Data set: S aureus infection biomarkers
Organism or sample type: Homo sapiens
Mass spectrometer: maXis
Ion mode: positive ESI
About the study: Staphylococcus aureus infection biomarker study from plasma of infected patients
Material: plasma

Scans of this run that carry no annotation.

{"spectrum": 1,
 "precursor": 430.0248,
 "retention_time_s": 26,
 "peaks": [[104.9927, 30], [116.9920, 77], [135.0019, 76], [162.9926, 34], [191.0343, 32], [196.0332, 1000], [197.0370, 85], [202.9878, 37], [214.0089, 61], [220.9996, 204], [372.0652, 481], [373.0634, 66]]}

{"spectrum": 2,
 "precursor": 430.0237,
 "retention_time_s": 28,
 "peaks": [[104.9899, 53], [134.9997, 48], [162.9984, 75], [191.0392, 43], [196.0330, 1000], [197.0338, 90], [210.0481, 81], [214.0032, 78], [221.0001, 210], [372.0645, 463], [373.0681, 79]]}

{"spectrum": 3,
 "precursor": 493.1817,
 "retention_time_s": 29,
 "peaks": [[77.0250, 37], [120.0785, 1000], [121.0789, 46], [122.0890, 37], [134.9995, 124], [149.0612, 40], [152.0687, 149], [153.0722, 36], [166.0849, 414], [167.0848, 46], [191.0420, 81], [196.0313, 103], [198.8628, 52], [210.0483, 152], [211.0538, 40], [228.0091, 46], [315.0297, 43], [372.0692, 68]]}

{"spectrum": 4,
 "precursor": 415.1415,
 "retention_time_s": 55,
 "peaks": [[160.0293, 31], [178.0363, 43], [184.0652, 33], [204.0526, 32], [209.0577, 313], [227.0686, 527], [228.0732, 91], [245.0407, 71], [245.0795, 1000], [246.0824, 117], [247.0684, 35], [250.0859, 37], [263.0449, 171], [263.0966, 33], [281.0578, 50], [361.1550, 64], [379.1642, 60], [380.1645, 48]]}

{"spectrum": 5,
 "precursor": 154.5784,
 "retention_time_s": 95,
 "peaks": [[85.0406, 139], [89.0002, 110], [116.0477, 126], [117.0547, 413], [126.0294, 120], [126.0919, 140], [128.0476, 773], [129.0524, 139], [134.0652, 126], [136.0086, 262], [138.0080, 291], [142.0598, 166], [143.0378, 110], [143.0591, 408], [144.0660, 1000], [145.0734, 145], [146.0512, 135], [151.0162, 733], [152.0235, 163], [153.0177, 453]]}

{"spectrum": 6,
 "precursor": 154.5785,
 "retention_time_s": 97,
 "peaks": [[78.0349, 96], [86.9975, 94], [98.0955, 214], [116.0478, 114], [117.0537, 271], [118.0408, 99], [127.0434, 92], [128.0480, 738], [129.0408, 143], [132.0441, 235], [133.0529, 89], [134.0556, 97], [136.0045, 417], [137.9999, 159], [140.0041, 129], [142.0607, 94], [143.0583, 639], [144.0677, 1000], [145.0692, 126], [151.0151, 724], [152.0196, 166], [153.0165, 295]]}

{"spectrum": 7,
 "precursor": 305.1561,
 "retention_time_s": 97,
 "peaks": [[130.1228, 94], [179.0358, 309], [191.0388, 24], [219.0556, 21], [238.0701, 27], [246.0703, 27], [247.1000, 187], [305.1544, 1000]]}

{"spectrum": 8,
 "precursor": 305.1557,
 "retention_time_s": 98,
 "peaks": [[130.1215, 23], [157.9900, 22], [179.0351, 260], [191.0353, 19], [220.0868, 15], [245.0701, 16], [247.0983, 96], [305.1560, 1000]]}

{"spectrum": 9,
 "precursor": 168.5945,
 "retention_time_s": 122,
 "peaks": [[84.9576, 124], [98.0965, 113], [103.0243, 120], [117.0573, 334], [128.0479, 600], [129.0425, 125], [132.0424, 149], [136.0094, 143], [138.0109, 167], [140.0055, 218], [142.0474, 143], [143.0577, 409], [144.0669, 1000], [145.0697, 164], [151.0115, 396], [153.0128, 485], [160.0337, 300], [162.0059, 295], [163.0163, 221], [164.0219, 161], [165.0171, 132], [167.0151, 410]]}

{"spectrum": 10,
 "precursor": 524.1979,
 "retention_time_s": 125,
 "peaks": [[158.1283, 49], [158.1516, 249], [166.0212, 40], [191.0391, 38], [201.0039, 38], [247.0977, 1000], [248.1060, 112], [249.0940, 386], [266.9390, 44], [336.1827, 703], [337.1883, 89], [338.1445, 50], [338.1766, 254], [339.1930, 53]]}

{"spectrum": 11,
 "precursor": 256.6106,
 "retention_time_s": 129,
 "peaks": [[85.0256, 36], [102.0899, 174], [112.1096, 31], [113.0240, 57], [156.0654, 68], [158.1514, 262], [164.0256, 64], [178.0271, 64], [179.0359, 684], [180.0384, 86], [181.0323, 114], [191.0353, 435], [192.0423, 101], [193.0335, 110], [195.0096, 31], [205.0512, 109], [206.0529, 33], [207.0500, 35], [247.0990, 1000], [248.0990, 196], [249.0961, 310], [250.0986, 73]]}

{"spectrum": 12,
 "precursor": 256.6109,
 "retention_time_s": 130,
 "peaks": [[85.0276, 35], [102.0906, 96], [113.0234, 81], [156.0675, 65], [158.1520, 237], [164.0235, 72], [179.0350, 543], [180.0402, 44], [181.0333, 155], [191.0343, 315], [192.0382, 46], [193.0337, 80], [205.0517, 147], [207.0497, 32], [247.0980, 1000], [248.1020, 147], [249.0953, 318], [250.0956, 45]]}

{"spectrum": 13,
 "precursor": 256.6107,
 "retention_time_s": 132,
 "peaks": [[102.0897, 111], [113.0209, 88], [156.0672, 42], [158.1526, 223], [164.0246, 46], [179.0354, 593], [180.0371, 48], [181.0325, 175], [191.0356, 333], [192.0398, 46], [193.0327, 85], [205.0513, 128], [247.0982, 1000], [248.1017, 182], [249.0956, 367], [250.0995, 59]]}

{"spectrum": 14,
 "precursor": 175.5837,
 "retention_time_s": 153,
 "peaks": [[117.0592, 596], [143.0619, 376], [144.0658, 1000], [151.0153, 413], [160.0379, 336], [164.0187, 388]]}

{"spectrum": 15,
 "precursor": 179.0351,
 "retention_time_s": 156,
 "peaks": [[113.1159, 392], [144.0640, 1000], [145.0736, 660], [151.0149, 723], [164.0059, 646], [165.0139, 823], [166.0241, 402], [176.0581, 526], [179.0367, 976]]}

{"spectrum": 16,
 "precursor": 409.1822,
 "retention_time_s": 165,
 "peaks": [[349.1812, 472], [350.1878, 103], [351.1884, 35], [407.1877, 1000]]}

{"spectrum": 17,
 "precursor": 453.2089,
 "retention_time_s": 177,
 "peaks": [[393.2063, 414], [394.2147, 129], [451.2137, 1000]]}

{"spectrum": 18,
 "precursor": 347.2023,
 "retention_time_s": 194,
 "peaks": [[94.0663, 31], [134.0478, 57], [136.0734, 31], [138.0894, 136], [139.0697, 29], [149.0716, 142], [150.0523, 56], [152.0701, 174], [153.0679, 39], [166.0903, 44], [182.0211, 42], [198.0573, 563], [199.0621, 80], [219.0744, 33], [221.9028, 24], [279.0865, 24], [289.0920, 33], [298.1361, 29], [303.1773, 27], [313.1406, 40], [347.2036, 1000]]}

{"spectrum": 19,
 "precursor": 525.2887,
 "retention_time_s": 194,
 "peaks": [[110.0669, 61], [120.0797, 74], [129.1028, 132], [167.0955, 65], [213.0899, 99], [215.1361, 54], [226.1178, 59], [230.9660, 63], [307.1672, 72], [350.1629, 395], [351.1667, 74], [352.1414, 59], [472.2036, 54], [525.2880, 1000]]}

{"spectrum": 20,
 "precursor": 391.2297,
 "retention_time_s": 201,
 "peaks": [[260.9436, 39], [389.2073, 118], [391.2280, 1000]]}

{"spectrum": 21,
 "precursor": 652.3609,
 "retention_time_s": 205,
 "peaks": [[110.0697, 431], [143.1173, 507], [169.1307, 229], [171.1070, 202], [183.1522, 227], [197.1255, 445], [199.1083, 217], [211.1418, 270], [226.1573, 264], [227.1037, 222], [231.1004, 220], [244.1642, 1000], [245.1685, 201], [310.2061, 217], [325.1823, 428], [331.1692, 304], [356.1436, 238], [358.2069, 249], [465.2056, 216], [493.2063, 499], [568.3445, 411], [639.3878, 288]]}

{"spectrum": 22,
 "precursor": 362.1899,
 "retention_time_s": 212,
 "peaks": [[181.0354, 758], [199.0835, 581], [207.0534, 588], [208.0582, 654], [233.0626, 640], [251.0771, 934], [255.1179, 765], [269.0297, 1000], [360.2060, 721]]}

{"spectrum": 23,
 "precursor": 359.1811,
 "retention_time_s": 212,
 "peaks": [[131.0765, 296], [163.0246, 666], [181.0102, 304], [181.0324, 1000], [189.0401, 377], [205.0442, 342], [207.0567, 961], [209.0588, 304], [225.0660, 354], [233.0177, 461], [233.0744, 596], [234.0732, 296], [251.0851, 708], [252.0824, 342], [277.0848, 600], [278.0945, 554], [283.1022, 408], [321.1212, 512]]}

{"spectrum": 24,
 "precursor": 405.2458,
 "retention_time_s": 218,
 "peaks": [[105.0394, 14], [163.0322, 13], [189.0431, 14], [207.0542, 15], [215.9119, 12], [218.0841, 18], [233.0616, 19], [271.1181, 13], [310.9791, 12], [403.2271, 37], [405.2436, 1000]]}

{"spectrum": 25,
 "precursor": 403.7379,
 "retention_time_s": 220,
 "peaks": [[153.0571, 687], [163.0322, 417], [177.1063, 521], [192.9767, 375], [207.0508, 915], [233.0208, 403], [233.0735, 379], [234.0805, 379], [249.0614, 488], [251.0795, 1000], [277.0913, 483], [321.1120, 564], [365.1459, 370]]}

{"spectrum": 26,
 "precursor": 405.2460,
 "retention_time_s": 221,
 "peaks": [[207.0495, 53], [214.1774, 68], [357.2513, 53], [403.2125, 91], [405.2456, 1000]]}

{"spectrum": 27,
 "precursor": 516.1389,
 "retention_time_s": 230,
 "peaks": [[177.0513, 33], [195.0632, 49], [207.0633, 1000], [208.0681, 114], [229.0458, 67], [235.0452, 35], [275.1263, 137], [285.1102, 35], [303.1214, 100], [321.1320, 69], [343.1134, 540], [351.1095, 41], [359.0779, 69], [377.0890, 208], [378.0903, 31], [395.1005, 46]]}

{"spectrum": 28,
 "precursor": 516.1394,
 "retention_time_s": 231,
 "peaks": [[159.0419, 31], [195.0630, 59], [207.0639, 1000], [208.0661, 144], [229.0471, 57], [275.1264, 119], [276.1266, 35], [285.1060, 37], [303.1216, 84], [304.1261, 45], [321.1326, 61], [322.1348, 30], [343.1130, 661], [351.1100, 31], [377.0900, 107], [395.0968, 47]]}

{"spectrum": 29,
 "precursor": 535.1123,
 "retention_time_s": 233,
 "peaks": [[133.0884, 83], [251.0238, 109], [287.0393, 391], [299.0493, 97], [301.0672, 82], [305.0929, 103], [315.0856, 85], [334.1054, 125], [337.1966, 90], [338.9790, 83], [351.1147, 227], [352.1096, 154], [359.0777, 447], [369.1190, 346], [370.1217, 84], [377.0908, 1000], [378.0878, 90], [395.1002, 247], [396.1039, 99]]}

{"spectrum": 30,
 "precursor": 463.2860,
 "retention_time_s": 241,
 "peaks": [[137.0557, 56], [171.1226, 17], [203.0689, 320], [261.0916, 16], [288.1579, 159], [289.1597, 29], [307.2347, 26], [310.9932, 19], [335.2368, 19], [461.2702, 39], [463.2881, 1000]]}

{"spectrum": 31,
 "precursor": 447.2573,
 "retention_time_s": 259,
 "peaks": [[161.1302, 67], [169.0795, 55], [221.0470, 84], [309.1622, 55], [329.1924, 79], [330.2033, 62], [339.2165, 51], [387.2322, 275], [445.2876, 76], [447.2564, 1000]]}

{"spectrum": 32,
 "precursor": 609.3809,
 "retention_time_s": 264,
 "peaks": [[110.0710, 67], [120.0488, 39], [180.1010, 124], [181.1006, 51], [255.2092, 39], [297.0942, 49], [342.1210, 35], [350.0421, 35], [491.4625, 40], [609.3831, 1000]]}

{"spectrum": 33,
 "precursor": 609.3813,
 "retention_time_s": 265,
 "peaks": [[124.0721, 61], [164.0785, 38], [180.1006, 670], [181.1061, 80], [193.0968, 50], [301.1554, 71], [302.1579, 47], [303.1737, 71], [357.1791, 46], [609.3835, 1000]]}

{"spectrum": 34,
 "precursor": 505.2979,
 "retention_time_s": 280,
 "peaks": [[231.0889, 55], [319.9503, 57], [445.2834, 310], [446.2805, 84], [505.2961, 1000]]}

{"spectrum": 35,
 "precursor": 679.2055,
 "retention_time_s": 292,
 "peaks": [[269.0333, 56], [287.0421, 80], [351.1075, 82], [359.0794, 180], [360.0867, 45], [369.1179, 55], [377.0901, 1000], [378.0932, 169], [379.0929, 31], [395.1006, 264], [396.0997, 53], [679.2031, 107]]}

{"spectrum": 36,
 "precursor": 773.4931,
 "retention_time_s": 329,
 "peaks": [[106.0520, 68], [120.0780, 73], [125.0005, 54], [184.0705, 303], [185.0783, 80], [398.1856, 78], [398.2397, 1000], [399.2449, 162], [627.1421, 55]]}

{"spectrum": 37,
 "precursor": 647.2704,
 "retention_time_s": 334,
 "peaks": [[190.0845, 50], [205.0952, 56], [255.1124, 70], [271.1100, 31], [271.1389, 40], [283.1048, 32], [286.1299, 40], [299.1377, 1000], [300.1412, 151], [301.1157, 129], [317.1107, 36], [326.1238, 31], [327.1312, 77], [329.1421, 40], [413.1602, 30], [441.1638, 116], [443.1792, 77], [647.2740, 112]]}

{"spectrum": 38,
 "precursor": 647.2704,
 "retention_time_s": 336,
 "peaks": [[190.0870, 72], [245.1120, 34], [285.1220, 77], [287.1293, 41], [299.0588, 44], [299.1374, 1000], [300.1339, 111], [301.1190, 74], [313.1519, 68], [315.1001, 38], [327.1308, 123], [329.1438, 53], [383.1610, 45], [411.1577, 37], [413.1737, 39], [441.1585, 31], [443.1758, 78], [444.1826, 31], [499.8519, 32], [515.2278, 33], [647.2711, 68]]}

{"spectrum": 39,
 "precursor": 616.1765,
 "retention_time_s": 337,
 "peaks": [[299.1331, 52], [357.1721, 51], [555.1521, 55], [557.1613, 526], [558.1666, 171], [614.1776, 73], [616.1752, 1000]]}

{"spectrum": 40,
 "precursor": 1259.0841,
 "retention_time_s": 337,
 "peaks": [[120.0806, 135], [129.1002, 83], [130.0460, 64], [136.0730, 94], [147.0769, 220], [169.0954, 83], [230.1137, 67], [248.1226, 350], [270.1460, 234], [288.1469, 78], [311.1717, 81], [376.1886, 63], [398.1632, 105], [398.1997, 158], [416.2135, 1000], [417.1779, 74], [417.2160, 286], [418.2132, 73], [440.2131, 215], [526.2577, 114], [544.2706, 84], [702.3420, 90]]}

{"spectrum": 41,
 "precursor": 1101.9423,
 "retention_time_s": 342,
 "peaks": [[101.0702, 89], [120.0787, 407], [129.1006, 158], [130.0479, 87], [136.0740, 279], [147.0755, 129], [169.0946, 137], [216.0938, 148], [230.1176, 149], [248.1230, 490], [269.1210, 93], [270.1421, 131], [288.1423, 90], [311.1402, 120], [330.1769, 104], [398.2051, 192], [399.1889, 103], [416.2123, 1000], [417.2143, 244], [422.2066, 91], [440.2112, 180], [702.3344, 114]]}

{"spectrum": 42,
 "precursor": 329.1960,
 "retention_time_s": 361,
 "peaks": [[77.0345, 61], [91.0543, 92], [95.0475, 71], [97.0631, 169], [107.0449, 141], [109.0299, 57], [109.0614, 1000], [110.0650, 112], [125.0547, 227], [135.0395, 111], [137.0495, 66], [153.0522, 732], [172.9474, 55], [181.0464, 764], [183.0645, 57]]}

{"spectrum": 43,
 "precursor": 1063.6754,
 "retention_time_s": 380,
 "peaks": [[104.1057, 236], [184.0725, 500], [483.2503, 41], [502.3293, 57], [520.3406, 1000], [521.3445, 272], [522.3456, 45], [526.3318, 50], [542.3237, 95], [544.3407, 943], [545.3440, 271], [546.3470, 44], [1063.6768, 165]]}

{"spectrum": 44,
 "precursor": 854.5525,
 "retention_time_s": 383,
 "peaks": [[104.1055, 400], [146.9797, 62], [483.2480, 1000], [484.2510, 231], [485.2607, 54], [542.3220, 958], [543.3261, 275], [544.3323, 54]]}

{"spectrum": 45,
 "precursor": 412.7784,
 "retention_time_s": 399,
 "peaks": [[86.0856, 86], [107.0874, 70], [117.0682, 65], [119.0841, 119], [124.9975, 73], [135.0840, 68], [151.0025, 69], [163.0132, 163], [165.0170, 276], [166.0574, 51], [181.0243, 154], [183.0295, 139], [184.0788, 58], [193.0166, 91], [319.1944, 369], [320.1981, 123], [337.2032, 1000], [338.2048, 218], [339.2283, 147], [341.2411, 53], [355.2155, 147], [359.2473, 97]]}

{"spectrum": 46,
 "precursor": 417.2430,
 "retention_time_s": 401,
 "peaks": [[95.0842, 97], [105.0716, 82], [121.0640, 106], [123.0439, 85], [135.0814, 66], [139.0364, 67], [149.0227, 82], [155.0117, 181], [157.0512, 73], [165.0167, 272], [166.0236, 80], [167.0329, 219], [175.1466, 91], [184.0737, 125], [185.0433, 173], [193.0101, 73], [195.0294, 1000], [196.0320, 116], [209.0798, 65], [213.0424, 448], [339.2214, 179], [343.1943, 76]]}

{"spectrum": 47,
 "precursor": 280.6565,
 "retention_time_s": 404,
 "peaks": [[98.9819, 87], [104.1069, 419], [112.9900, 252], [118.9211, 100], [124.9969, 128], [131.0009, 216], [135.9230, 70], [136.9310, 164], [149.0135, 73], [154.9427, 218], [162.9464, 348], [163.0179, 51], [172.9523, 202], [180.9567, 110], [184.0738, 1000], [185.0792, 65], [190.9630, 382], [192.9553, 61], [198.9681, 256], [210.9670, 88], [216.9800, 475], [228.9797, 204]]}

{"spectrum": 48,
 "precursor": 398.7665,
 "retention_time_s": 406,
 "peaks": [[86.0968, 51], [115.9623, 75], [124.9972, 80], [163.0167, 185], [181.0213, 57], [184.0732, 198], [216.9767, 60], [258.0377, 59], [262.2514, 80], [283.2635, 62], [313.2066, 86], [319.1965, 194], [320.2016, 86], [321.2007, 57], [331.2177, 153], [337.2068, 1000], [338.2104, 194], [339.2234, 165], [340.2240, 51], [341.1894, 45], [355.2082, 51], [357.2334, 70]]}

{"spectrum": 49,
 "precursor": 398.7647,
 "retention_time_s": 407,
 "peaks": [[85.0300, 41], [115.9606, 53], [124.9992, 230], [144.1024, 45], [147.1181, 39], [163.0161, 434], [184.0738, 188], [190.9668, 43], [216.9713, 54], [295.1927, 45], [313.2081, 110], [319.1953, 451], [320.1944, 76], [321.1998, 92], [323.1853, 42], [331.2197, 248], [332.2156, 48], [337.2058, 1000], [338.2072, 226], [339.2181, 228], [340.2261, 51], [357.2331, 74]]}

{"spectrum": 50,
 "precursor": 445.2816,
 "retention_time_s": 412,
 "peaks": [[121.0651, 123], [123.0785, 77], [147.0433, 111], [149.0604, 329], [151.0404, 162], [151.0773, 287], [163.0160, 79], [167.0708, 218], [169.0496, 312], [169.0873, 78], [179.0340, 947], [180.0350, 124], [193.0504, 307], [195.0658, 599], [197.0802, 77], [221.0445, 1000], [222.0490, 207], [223.0608, 292], [239.0586, 145], [241.0711, 150], [319.2007, 119], [337.2036, 191]]}

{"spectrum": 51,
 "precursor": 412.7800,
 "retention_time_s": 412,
 "peaks": [[86.0947, 123], [98.9871, 63], [125.0011, 199], [155.0123, 51], [162.9475, 41], [163.0145, 362], [181.0279, 50], [184.0719, 197], [198.9723, 54], [258.0421, 38], [319.1958, 585], [320.1959, 98], [321.2167, 40], [323.2186, 37], [335.1884, 44], [337.2040, 1000], [338.2129, 231], [339.2271, 74], [341.1944, 38], [341.2435, 127], [359.2505, 95], [360.2354, 80]]}

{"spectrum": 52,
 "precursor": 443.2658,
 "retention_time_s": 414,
 "peaks": [[141.0532, 56], [149.0600, 95], [151.0398, 169], [151.0757, 85], [169.0477, 85], [179.0337, 971], [180.0378, 125], [184.0755, 61], [193.0491, 258], [194.0539, 83], [195.0668, 161], [197.0445, 63], [197.0828, 59], [211.0602, 187], [221.0444, 1000], [222.0505, 113], [223.0635, 47], [239.0522, 98], [241.0731, 50], [319.1957, 71], [337.2062, 182], [339.2163, 74]]}

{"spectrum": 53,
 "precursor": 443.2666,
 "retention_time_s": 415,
 "peaks": [[107.0440, 97], [121.0632, 91], [149.0578, 90], [151.0404, 251], [151.0754, 78], [165.0561, 153], [177.0529, 71], [179.0348, 1000], [180.0363, 100], [181.0436, 85], [184.0724, 80], [193.0506, 178], [195.0660, 132], [211.0620, 131], [213.0774, 86], [221.0447, 789], [222.0504, 140], [225.0372, 97], [319.2051, 86], [337.2085, 293], [338.2104, 74], [339.2200, 148]]}

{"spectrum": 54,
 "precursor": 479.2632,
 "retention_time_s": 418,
 "peaks": [[157.0948, 76], [159.0822, 43], [184.0740, 104], [211.0614, 39], [235.0476, 39], [258.0457, 38], [337.2004, 86], [359.1684, 41], [423.2027, 84], [479.2630, 1000]]}

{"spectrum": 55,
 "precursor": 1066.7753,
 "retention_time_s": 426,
 "peaks": [[146.9820, 388], [184.0701, 43], [575.5087, 64], [597.4925, 282], [598.4955, 99], [599.4941, 86], [600.5185, 38], [721.4848, 405], [722.4869, 186], [723.4922, 166], [724.5015, 42], [780.5571, 1000], [781.5606, 363], [782.5716, 396], [783.5708, 93]]}

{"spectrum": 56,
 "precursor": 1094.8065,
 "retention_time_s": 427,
 "peaks": [[146.9816, 401], [164.9935, 67], [184.0734, 183], [185.0731, 43], [502.3436, 46], [546.3569, 54], [603.5361, 177], [604.5408, 66], [625.5172, 339], [626.5334, 124], [627.5126, 41], [721.4818, 63], [747.5148, 46], [749.5137, 480], [750.5178, 216], [780.5708, 77], [781.5563, 47], [782.5713, 71], [808.4758, 74], [808.5922, 1000], [809.5938, 531], [810.5844, 128]]}

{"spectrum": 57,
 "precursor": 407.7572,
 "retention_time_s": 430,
 "peaks": [[86.0939, 76], [98.9836, 101], [124.9985, 227], [131.0021, 58], [136.9990, 60], [142.9971, 92], [154.9984, 66], [163.0141, 198], [170.9924, 79], [181.0289, 115], [184.0360, 64], [184.0746, 1000], [185.0076, 68], [189.0076, 208], [199.0272, 59], [203.0068, 62], [257.9975, 79], [262.2529, 180], [264.2689, 225], [265.2773, 107], [334.1693, 82], [335.1750, 136]]}

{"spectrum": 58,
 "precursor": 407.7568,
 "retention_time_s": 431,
 "peaks": [[104.1054, 42], [124.9997, 185], [140.9860, 54], [154.9986, 59], [163.0148, 389], [170.9920, 42], [174.9937, 53], [181.0270, 45], [181.0517, 73], [183.0251, 52], [184.0725, 1000], [189.0119, 46], [190.9945, 47], [203.0050, 69], [203.0235, 66], [262.2565, 164], [264.2710, 238], [283.1220, 48], [333.1674, 48], [334.1628, 79], [335.1718, 68], [355.2030, 46]]}

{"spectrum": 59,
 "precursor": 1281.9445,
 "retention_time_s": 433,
 "peaks": [[104.1062, 51], [184.0733, 1000], [185.0755, 43], [524.3739, 477], [525.3774, 123], [758.5756, 302], [759.5775, 133], [760.5888, 131], [761.5945, 42], [1281.9451, 107]]}

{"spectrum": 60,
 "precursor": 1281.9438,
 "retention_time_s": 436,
 "peaks": [[104.1065, 48], [184.0732, 1000], [185.0757, 45], [524.3741, 391], [525.3785, 86], [758.5750, 211], [759.5806, 88], [760.5908, 88], [761.5876, 32], [1281.9486, 71]]}

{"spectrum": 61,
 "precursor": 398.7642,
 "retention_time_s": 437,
 "peaks": [[86.0933, 75], [124.9985, 228], [132.0782, 69], [146.9964, 47], [163.0139, 224], [181.0244, 111], [184.0731, 291], [198.9639, 54], [216.9793, 67], [262.2567, 61], [313.2067, 113], [319.1940, 354], [320.1935, 75], [321.2088, 64], [331.2189, 193], [332.2228, 55], [337.2065, 1000], [338.2122, 213], [339.2223, 228], [355.2187, 121], [357.2281, 70], [358.2422, 48]]}

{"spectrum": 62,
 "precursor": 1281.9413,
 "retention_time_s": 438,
 "peaks": [[104.1011, 37], [184.0732, 1000], [185.0769, 55], [524.3723, 343], [525.3764, 91], [758.5753, 175], [759.5726, 82], [760.5840, 101], [780.5495, 31], [808.5928, 38], [1281.9481, 64]]}

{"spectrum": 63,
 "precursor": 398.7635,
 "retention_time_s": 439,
 "peaks": [[86.0968, 118], [98.9829, 57], [124.9984, 147], [163.0141, 181], [180.9632, 34], [181.0251, 77], [184.0745, 256], [228.9745, 36], [264.2705, 33], [295.1948, 40], [313.2051, 72], [319.1961, 282], [320.1967, 55], [321.2103, 89], [331.2173, 153], [335.1959, 42], [337.2062, 1000], [338.2095, 165], [339.2210, 183], [340.2231, 69], [355.2203, 59], [357.2399, 33]]}
